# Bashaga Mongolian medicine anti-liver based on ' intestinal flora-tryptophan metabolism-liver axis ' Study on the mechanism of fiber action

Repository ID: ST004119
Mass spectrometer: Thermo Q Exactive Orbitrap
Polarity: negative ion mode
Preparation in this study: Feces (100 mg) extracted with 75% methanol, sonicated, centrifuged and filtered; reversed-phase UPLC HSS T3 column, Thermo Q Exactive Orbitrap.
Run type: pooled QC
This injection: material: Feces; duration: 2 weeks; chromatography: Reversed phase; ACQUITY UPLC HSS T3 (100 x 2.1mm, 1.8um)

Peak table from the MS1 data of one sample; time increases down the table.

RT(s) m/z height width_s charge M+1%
621 134.8638 3.8e5 13 - -
621 699.3198 2.8e5 11 1 55
621 333.9381 1.3e5 53 - -
621 209.9184 1.1e5 49 - -
621 339.1995 8.7e4 19 - -
621 407.2570 6.7e4 21 - -
621 147.9620 2.9e4 26 - -
621 213.0148 2.7e4 15 - -
623 422.1322 4.1e5 6 - -
623 432.1605 3.6e5 13 - -
623 571.2892 2.4e5 26 - -
623 176.8425 1.5e5 30 - -
623 134.8988 1.1e5 15 - -
623 590.4508 9.8e4 43 - -
623 120.8955 8.8e4 28 - -
623 511.2776 8.0e4 11 - -
623 178.8392 6.6e4 30 - -
623 116.8931 6.6e4 34 - -
623 377.1061 2.8e4 21 - -
625 118.9256 4.9e5 30 1 4
625 525.2887 2.9e5 17 - -
625 495.2794 1.8e5 21 1 29
625 199.8503 1.8e5 13 - -
625 137.0233 1.5e5 51 - -
625 389.3064 1.3e5 9 - -
625 461.3277 1.1e5 13 - -
625 321.0434 9.3e4 13 - -
625 585.4156 9.0e4 13 - -
625 363.9871 5.9e4 13 - -
625 102.9555 5.5e4 17 - -
625 198.9334 4.6e4 19 - -
625 238.9315 3.2e4 26 - -
625 254.8517 2.5e4 38 - -
625 183.9336 2.3e4 47 - -
627 339.1481 3.9e5 6 - -
627 148.9692 7.2e4 15 - -
627 611.4295 6.6e4 21 - -
627 342.8727 5.4e4 28 - -
627 525.3247 5.1e4 17 - -
627 119.8987 4.7e4 21 - -
630 401.9254 6.8e4 24 - -
630 207.1020 3.7e4 26 - -
632 160.9345 9.9e4 21 - -
632 116.9617 6.1e4 17 - -
632 672.4510 5.8e4 17 - -
632 116.9328 5.7e4 66 - -
632 116.9356 2.3e4 32 - -
634 438.2082 4.6e5 6 - -
634 395.1530 4.6e5 8 1 27
634 497.2945 4.4e5 11 1 41
634 517.2625 3.7e5 11 - -
634 384.9353 3.7e5 9 - -
634 279.2330 3.7e5 8 - -
634 195.9968 3.4e5 38 - -
634 194.9051 3.2e5 9 - -
634 181.0709 3.2e5 28 - -
634 160.0241 3.1e5 13 - -
634 180.9722 3.0e5 9 - -
634 452.9233 2.9e5 9 - -
634 658.3904 2.9e5 6 - -
634 566.3542 2.8e5 6 - -
634 121.0283 2.7e5 13 - -
634 781.3057 2.6e5 8 1 71
634 466.1666 2.5e5 6 - -
634 301.0330 2.4e5 11 - -
634 115.9151 2.3e5 28 - -
634 518.2647 2.1e5 9 - -
634 396.8909 2.0e5 11 - -
634 507.3145 1.9e5 32 1 25
634 353.9544 1.9e5 19 - -
634 520.9098 1.8e5 9 - -
634 471.2630 1.7e5 11 - -
634 237.0614 1.7e5 34 - -
634 414.1272 1.7e5 8 - -
634 130.0399 1.5e5 15 - -
634 431.1928 1.4e5 15 - -
634 328.9038 1.4e5 11 - -
634 493.3514 1.4e5 17 - -
634 427.1790 1.3e5 13 - -
634 216.9441 1.3e5 11 - -
634 543.3342 1.2e5 15 - -
634 106.0398 1.2e5 6 - -
634 418.3406 1.1e5 19 - -
634 356.0471 1.1e5 24 - -
634 214.8588 1.1e5 28 - -
634 136.0253 1.1e5 13 - -
634 421.9417 1.1e5 13 - -
634 306.9191 6.0e4 24 - -
634 523.3086 5.5e4 15 - -
636 454.2029 4.7e5 8 - -
636 617.5108 4.2e5 11 1 35
636 469.2573 4.2e5 28 1 22
636 285.9669 1.9e5 13 - -
636 115.9242 1.7e5 17 - -
636 329.0281 1.7e5 15 - -
636 590.4917 1.6e5 11 - -
636 209.0662 1.3e5 11 - -
636 519.3665 1.3e5 15 - -
636 471.2051 1.2e5 11 - -
636 328.0521 1.2e5 19 - -
